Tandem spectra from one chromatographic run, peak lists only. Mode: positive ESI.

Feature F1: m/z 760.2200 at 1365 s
281.0515 999
149.0451 976
299.0622 815
221.0848 618
341.0180 584
417.0356 507
359.0291 467
283.0488 435
355.0708 425
343.0162 398
282.0518 397
301.0596 391
225.0435 387
415.0374 377
361.0270 362
300.0627 341
357.0683 306
342.0186 294
360.0291 263
416.0381 253
356.0716 227
239.0955 203
147.0659 186
344.9759 164
151.0418 150
167.0557 149
431.0885 145
223.0807 141
285.0098 138
222.0853 131
429.0885 114
227.0394 111
346.9741 109
226.0441 103
326.9648 100
150.0438 88

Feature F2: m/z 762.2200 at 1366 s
149.0452 999
283.0489 717
301.0596 687
281.0517 620
343.0163 593
361.0272 561
299.0624 551
221.0849 512
417.0355 495
282.0520 459
357.0688 366
223.0811 336
300.0627 329
151.0420 328
225.0438 324
342.0186 293
359.0308 261
344.0157 251
419.0338 249
418.0356 239
227.0401 236
360.0293 236
341.0178 233
284.0499 220
362.0269 210
222.0857 204
147.0661 194
302.0597 186
355.0716 181
239.0952 180
356.0703 180
345.0131 169
150.0438 168
416.0375 160
346.9731 154
167.0559 153

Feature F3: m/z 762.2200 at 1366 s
505.1526 999
507.1157 927
283.0015 817
431.0839 663
281.0750 646
506.1398 623
282.0642 438
433.0851 352
432.0956 336
284.0253 259
504.2015 259
301.0265 257
430.1360 215
299.0654 180
343.0869 174
285.0294 170
357.1319 158
300.0850 154
503.1050 129
429.1409 119
417.0981 109
744.5699 108
302.0314 101
359.1407 97
356.0779 89
303.0811 86
340.9792 80
745.3779 78
358.0686 76
342.0375 72
345.1314 71
344.0625 69
419.1411 56
221.1859 54
355.1025 52
267.0197 50

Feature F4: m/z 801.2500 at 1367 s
783.8339 999
741.6465 715
548.4995 479
766.9027 412
669.6290 369
740.6934 358
774.6498 338
671.5502 324
657.6520 311
738.6449 309
712.7819 299
727.3288 284
716.3828 264
567.3415 259
783.1693 255
509.4435 254
184.1379 253
687.6863 237
564.4667 235
545.7180 228
549.4594 224
679.4574 222
757.3260 213
527.6380 212
645.4517 209
565.4494 198
639.3644 192
615.5537 191
552.4280 188
320.2325 187
239.2060 186
600.5818 178
519.4007 175
528.3559 174
309.2667 170
743.9421 165

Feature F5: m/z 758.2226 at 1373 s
281.0516 999
299.0623 845
341.0185 709
149.0452 655
415.0376 613
359.0292 606
221.0849 522
355.0708 484
225.0435 305
239.0954 185
344.9770 183
429.0894 174
285.0100 139
147.0659 138
167.0555 111
326.9665 106
207.0326 82
475.0016 72
184.0739 60
266.9996 59
400.9850 50
503.1112 42

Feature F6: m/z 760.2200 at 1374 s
149.0451 999
281.0515 961
299.0624 863
221.0849 632
341.0183 588
417.0356 572
359.0292 545
343.0167 465
283.0488 459
301.0595 410
355.0715 410
225.0437 384
184.0738 377
361.0265 363
415.0372 359
300.0627 351
282.0522 347
357.0668 297
239.0954 270
360.0285 255
416.0394 248
342.0190 247
147.0660 176
167.0557 172
223.0794 154
356.0700 153
344.9762 153
431.0880 143
346.9742 135
150.0437 116
207.0325 111
285.0114 109
151.0411 109
227.0395 107
222.0855 91
328.9617 75

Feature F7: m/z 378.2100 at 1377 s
99.0437 999
97.0649 834
276.0078 622
318.0185 595
360.2661 573
321.1434 497
141.0914 474
133.0845 423
254.0095 377
294.1648 377
115.0749 344
182.1394 343
101.0597 336
120.8585 329

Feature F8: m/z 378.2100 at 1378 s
360.2760 999
361.1695 747
99.0345 303
318.1654 261
359.3867 233
157.0457 209
343.1321 188
248.2191 155
115.1122 148
334.1469 110
113.0763 109
320.1638 98
319.2086 93
342.3450 88
369.2970 85
121.1116 81
111.0722 76
142.1376 76
195.0965 74
123.0901 69
97.0689 62
317.1636 60
165.1672 56
141.1737 55
332.2319 53
335.3654 50
202.9402 50
271.0968 50
95.0912 48
289.3175 48
181.0677 48
169.0011 48
196.0381 47
215.0451 47
231.1398 43
349.9929 42

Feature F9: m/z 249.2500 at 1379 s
132.1450 999
118.1109 284
231.1501 126

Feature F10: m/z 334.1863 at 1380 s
317.1390 999
316.2092 813
215.0711 504
274.1955 332
299.1346 282
123.1523 198
169.0919 184
101.1367 173
98.9991 170
97.1299 149
171.1487 146
157.1700 143
149.0405 122
306.2241 112
298.1562 112
115.0601 108
131.0656 100
315.3312 97
288.2191 92
153.1330 87
275.1844 87
183.1614 83
270.2529 79
290.1595 74
166.8093 73
113.1420 73
271.2218 72
111.1055 70
155.1209 70
257.0162 67
208.0934 64
278.2015 61
222.0842 58
165.2007 58
272.2313 57
275.9853 55

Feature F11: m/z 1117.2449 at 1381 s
995.2242 999
1083.0305 776
1100.7386 669
1101.4832 665
1099.8221 623
1033.3457 491
1058.0735 484
1085.3479 448
1069.2904 386
1074.7877 383
1011.2322 351
994.2025 286
1077.1860 260
1058.9697 250
685.3931 221
906.1420 216
983.5632 170
930.8812 164
993.2465 159
953.9196 151
1081.6885 143
832.8831 140
1060.1509 137
981.2925 135
997.4325 131
893.1751 128
746.5507 122
987.7685 116
1027.9121 114
833.6952 109
1055.2238 108
1004.9879 107
980.6043 106
1029.9363 106
756.4651 106
925.9491 103

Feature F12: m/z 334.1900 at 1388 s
317.1691 999
316.2567 681
215.2093 458
169.1725 257
115.0807 209
299.2293 165
111.1509 164
274.2391 161
288.3211 155
171.0283 152
276.1411 147
123.0213 131
113.1480 126
131.1295 112
99.1122 107
298.3044 101
249.1526 100
157.1983 95
325.9571 81
243.1829 72
105.0592 68
185.1842 67
204.0549 61
304.1656 58
325.0493 54
141.1810 53
275.1833 50
222.1768 49
125.1109 47
278.2465 45
139.1436 44
151.0219 43
161.0314 42
191.2089 41
137.0660 40

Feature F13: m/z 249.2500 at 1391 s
132.1049 999
118.0996 278
231.1402 135

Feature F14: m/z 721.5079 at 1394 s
703.6615 999
661.3781 591
702.8436 503
694.7054 423
591.3677 354
465.4028 293
574.5950 267
704.5402 251
479.3181 229
663.3975 219
685.6579 190
633.4323 189
283.2216 161
533.3684 158
607.3470 156
647.5391 140
662.4631 134
575.4802 133
551.2278 124
621.4531 119
636.2275 118
493.1569 115
477.4010 110
451.4161 109
677.5292 103
549.4263 94
615.2973 94
391.1710 93
589.4955 93
686.4881 91
419.1614 87
519.2437 84
437.2971 82
548.3696 80
600.0825 78
435.3281 77

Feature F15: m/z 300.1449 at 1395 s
283.1746 999
282.2311 799
199.1167 303
200.1649 258
240.1528 250
265.1760 132
254.2419 103
258.2343 91
242.2790 62
225.1738 59
241.1696 55
259.1033 47
244.2939 47
272.2577 47
212.1887 42
264.1721 41

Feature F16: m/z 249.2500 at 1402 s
132.1042 999
118.1065 241
231.1522 142

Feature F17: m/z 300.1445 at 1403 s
283.1567 999
282.1884 703
199.0351 328
200.1443 258
240.1104 180
243.2317 103
256.1892 103
265.2970 98
264.3214 97
241.1652 93
254.2990 91
223.2145 84
259.0869 80
242.1641 71
272.1966 64
255.2103 56
281.2321 55
212.2450 53
258.2213 47
225.1903 42

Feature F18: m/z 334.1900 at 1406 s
317.1565 999
316.2330 981
215.1972 734
97.0024 375
274.1483 366
101.1108 299
169.1179 260
299.1552 247
115.1390 203
113.0824 203
257.1819 198
155.1620 179
171.1685 143
149.0309 139
298.2390 131
271.1335 128
204.0825 126
125.1290 119
276.1004 117
288.2576 112
105.0868 100
275.0388 100
109.0576 94
153.1727 88
139.1522 87
293.0931 86
85.1075 83
246.2882 78
187.0667 76
306.2551 73
111.1246 72
236.1880 69
196.1546 68
211.2394 68
278.1808 67
262.2781 63

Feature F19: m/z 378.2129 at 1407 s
99.0441 999
97.0644 898
276.0064 526
360.1178 437
113.0602 374
95.0863 372
115.0767 347
360.2884 340
313.6761 331
360.2134 315
356.3502 311
99.0205 304
96.0234 295
233.1419 275
91.1280 272

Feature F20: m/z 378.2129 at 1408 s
361.1896 999
360.2646 837
318.2194 450
359.4050 244
99.1318 219
157.0468 219
319.1422 186
343.1792 181
141.1515 149
115.0455 146
101.0712 140
97.1315 123
320.1027 119
111.0853 116
342.1880 113
290.2495 107
336.1985 106
248.1454 95
334.1249 86
315.2316 83
316.9790 80
133.1052 69
195.1217 65
178.1541 65
109.1431 64
327.1671 61
123.1315 61
324.1335 59
256.8072 56
369.8853 55
293.0533 54
196.1084 53
337.2577 53
369.2448 50
295.1717 49
241.2267 48

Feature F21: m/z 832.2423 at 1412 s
355.0711 999
221.0851 439
281.0518 428
299.0626 342
149.0453 297
415.0380 237
341.0189 231
285.0103 214
359.0295 197
225.0437 168
239.0956 161
400.9860 110
344.9774 83
266.9999 73
147.0660 61
429.0898 58
326.9668 48
207.0331 48
167.0559 44
418.9967 40

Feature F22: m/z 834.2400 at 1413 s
355.0708 999
357.0688 617
221.0848 614
149.0452 529
281.0518 529
356.0716 494
299.0627 384
285.0103 286
341.0182 245
225.0437 223
239.0955 223
283.0489 211
359.0291 209
415.0378 204
282.0520 172
417.0361 170
222.0850 168
343.0164 156
300.0627 154
301.0602 153
361.0278 137
416.0377 127
147.0660 120
223.0812 116
287.0069 115
360.0286 106
342.0178 97
167.0558 94
402.9830 90
266.9997 90
286.0103 89
400.9830 82
344.9761 79
151.0415 70
227.0399 67
240.0958 62

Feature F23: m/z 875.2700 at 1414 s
857.8123 999
856.8529 573
817.0082 379
577.5765 336
410.2903 329
591.5713 327
441.3224 310
575.5822 308
815.7285 304
573.6009 292
845.6831 271
815.0815 269
790.2175 267
839.6281 206
270.0903 204
601.5516 197
837.6225 188
695.5560 186
737.6116 181
738.6862 179
719.5951 174
449.4175 171
633.5083 153
838.5958 148
813.5129 146
831.7659 146
755.7275 140
745.2333 140
785.2209 140
759.5399 136
501.3494 122
753.8567 120
585.6040 119
267.2794 116
672.5362 115
688.5388 114

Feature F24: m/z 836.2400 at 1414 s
357.0688 999
355.0711 534
356.0717 529
221.0850 401
358.0682 396
149.0452 335
281.0517 293
417.0360 274
283.0490 267
359.0660 260
301.0595 249
223.0816 244
299.0622 240
282.0528 184
222.0851 155
300.0632 152
225.0437 147
361.0276 141
239.0955 137
343.0162 119
431.0881 115
241.0925 112
151.0417 111
419.0338 104
418.0342 101
227.0399 86
360.0285 81
416.0385 80
240.0980 71
284.0480 70
402.9837 60
285.0092 60
362.0257 59
415.0375 59
150.0441 59
341.0197 57

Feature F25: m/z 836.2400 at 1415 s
357.0344 999
356.0667 547
355.0617 459
358.0474 394
359.0464 283
283.0479 206
505.1559 204
280.9997 175
431.1279 163
506.1317 114
268.9652 85
282.0749 85
301.0570 78
819.3232 74
284.1387 73
507.1922 71
299.0831 70
432.0613 66
504.1345 66
429.1218 61
267.0076 60
433.1485 58
287.1450 52
430.0527 50
343.0819 49
818.6117 47
579.1447 45
285.0076 44
300.0933 40

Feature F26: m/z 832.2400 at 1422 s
355.0707 999
221.0848 334
281.0515 310
299.0622 255
415.0374 221
149.0452 172
341.0181 163
359.0291 135
239.0952 121
225.0434 99
429.0898 96
285.0104 77
400.9856 47
147.0661 42

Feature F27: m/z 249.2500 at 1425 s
132.1189 999
118.1160 290
231.1293 119

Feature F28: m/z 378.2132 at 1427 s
99.0439 999
97.0647 825
360.1102 708
101.0595 601
360.2911 518
115.0752 497
113.0592 486
372.6883 426
360.2079 412
109.1019 396
326.7023 388
95.0852 383
257.9947 377
149.1313 372
318.2191 359
111.9154 354
359.3374 331
248.8611 321

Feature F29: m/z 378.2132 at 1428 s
360.3140 999
361.2829 911
317.9655 486
343.1703 303
99.0319 301
195.1773 237
97.0995 216
157.1214 215
141.1020 196
342.1344 184
115.1083 166
334.2342 162
123.1410 157
248.2025 151
289.2669 144
101.0833 140
315.2830 130
319.1336 114
196.1307 100
337.0000 100
350.2244 94
290.3031 89
183.1231 87
320.1811 81
193.2384 79
85.0331 72
208.2528 69
316.2786 69
137.0267 67
155.1886 65
142.0682 58
335.4150 56
293.1451 56
181.1682 54
261.1532 53
165.0934 53

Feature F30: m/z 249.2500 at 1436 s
132.1181 999
118.0777 290
231.1316 111

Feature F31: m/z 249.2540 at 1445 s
132.1313 999
118.0887 281
231.1323 118

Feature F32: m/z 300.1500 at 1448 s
283.1379 999
282.1494 692
200.0556 297
199.0128 290
254.2379 158
240.2422 143
264.2483 100
258.2920 87
242.1052 82
257.1390 76
281.2605 73
241.0974 71
243.2290 65
244.2200 55
256.1208 44
225.2648 40
211.2032 40

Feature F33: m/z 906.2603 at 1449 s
355.0710 999
341.0188 755
359.0293 697
221.0850 679
281.0517 496
149.0452 445
225.0436 408
299.0625 407
429.0898 316
285.0102 302
239.0954 271
415.0377 208
400.9858 190
266.9999 115
147.0660 99
207.0330 92
418.9969 74
344.9773 74
167.0557 65
475.0049 56
326.9666 51
295.1038 47

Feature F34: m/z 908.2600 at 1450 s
355.0709 999
221.0848 888
149.0451 646
341.0183 616
359.0288 598
357.0682 508
281.0513 483
225.0433 473
356.0711 437
299.0622 437
361.0273 378
343.0162 360
285.0100 341
239.0954 294
342.0182 281
429.0892 266
360.0293 254
222.0849 233
300.0621 207
431.0877 197
282.0521 185
147.0658 168
415.0355 163
283.0484 154
430.0898 138
400.9856 136
223.0818 129
266.9999 126
207.0329 125
402.9838 121
417.0374 120
301.0588 119
416.0381 112
287.0073 111
227.0394 102
286.0108 101

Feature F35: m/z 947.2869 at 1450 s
929.0519 999
887.1354 803
929.9636 530
889.2488 501
646.7324 490
930.7674 345
817.5068 335
761.6152 312
912.9998 272
859.7173 266
645.7018 240
920.1191 231
829.9136 206
516.8160 201
887.9799 199
911.9823 197
441.4268 192
801.0358 190
689.5554 189
311.1439 181
691.6768 171
910.8697 169
700.6927 166
708.8179 163
884.4071 163
735.3093 161
801.9360 161
791.5641 159
565.4120 154
661.9242 153
786.6984 149
889.9396 145
297.1452 145
667.5140 145
920.8356 145
870.6024 139

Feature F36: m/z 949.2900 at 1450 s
889.3353 999
931.7908 995
930.8832 904
913.7758 768
310.6615 399
517.3831 372
863.8929 365
910.7958 357
803.6084 269
903.6964 253
676.9838 227
921.0323 213
664.6878 208
633.4669 208
932.7109 202
429.2071 201
293.3433 195
740.3393 188
579.2871 186
641.6695 183
707.3887 179
890.7509 172
397.2497 169
706.2689 161
890.0095 156
905.4502 155
593.5320 149
861.6006 144
864.6963 144
385.4722 143
663.3972 140
914.8229 138
766.4134 137
731.3407 134
518.4457 134
877.5185 133

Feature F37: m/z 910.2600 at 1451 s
357.0683 999
221.0848 945
149.0451 832
355.0711 689
343.0160 660
361.0271 658
356.0711 592
359.0316 498
341.0183 457
360.0287 426
225.0436 407
281.0513 405
223.0814 373
283.0491 358
299.0623 349
358.0674 342
342.0184 322
222.0849 314
301.0590 298
431.0869 293
285.0093 286
239.0952 281
227.0397 267
282.0515 245
287.0068 235
286.0100 222
151.0423 218
362.0275 216
402.9840 206
300.0630 198
417.0337 193
226.0433 193
344.0172 170
150.0442 163
147.0660 153
267.0001 147

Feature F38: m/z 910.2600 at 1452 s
431.0976 999
430.1380 650
432.0817 497
357.0547 487
429.0898 416
433.1282 392
355.0534 340
356.0653 334
358.1006 210
343.0213 207
359.0329 145
340.9887 139
342.0777 107
283.0509 105
893.2911 99
281.0587 89
268.9658 85
344.0107 80
892.6527 74
345.0410 72
505.1769 64
282.0386 61
267.0539 58
221.0541 53
284.9948 51
326.9329 49
361.0411 47
507.1108 45
891.7366 42
284.0271 41
881.8236 40

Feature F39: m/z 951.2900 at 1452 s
933.7867 999
932.8344 718
915.3471 294
890.6122 281
906.8660 191
893.5000 154
866.4796 146
863.1235 130
902.1385 130
821.6603 130
749.6661 128
907.8888 120
607.4252 119
916.1705 115
723.4402 113
862.2953 109
311.3673 105
719.7288 105
673.4540 100
822.8094 100
888.9061 98
917.8569 97
912.0409 95
873.5963 93
669.9119 89
830.6307 81
636.5321 81
561.3732 80
694.7772 77
781.8650 76
663.7260 75
891.6780 71
876.9470 70
633.5256 69
501.4555 69
789.9971 68

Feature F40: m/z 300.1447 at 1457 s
283.1200 999
282.1476 873
199.1291 413
200.0841 231
240.2737 219
254.2563 161
265.1043 105
258.1523 100
241.2403 85
283.7761 83
168.1407 82
259.0091 77
256.1024 76
169.0476 71
202.0655 69
264.0859 61
243.1676 60
257.2018 57
237.1472 54
255.2704 53
180.1041 50
211.2383 50
272.3407 49
273.3354 45
137.0717 44
226.2029 44
212.2079 40

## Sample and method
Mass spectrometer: LTQ Velos ETD
This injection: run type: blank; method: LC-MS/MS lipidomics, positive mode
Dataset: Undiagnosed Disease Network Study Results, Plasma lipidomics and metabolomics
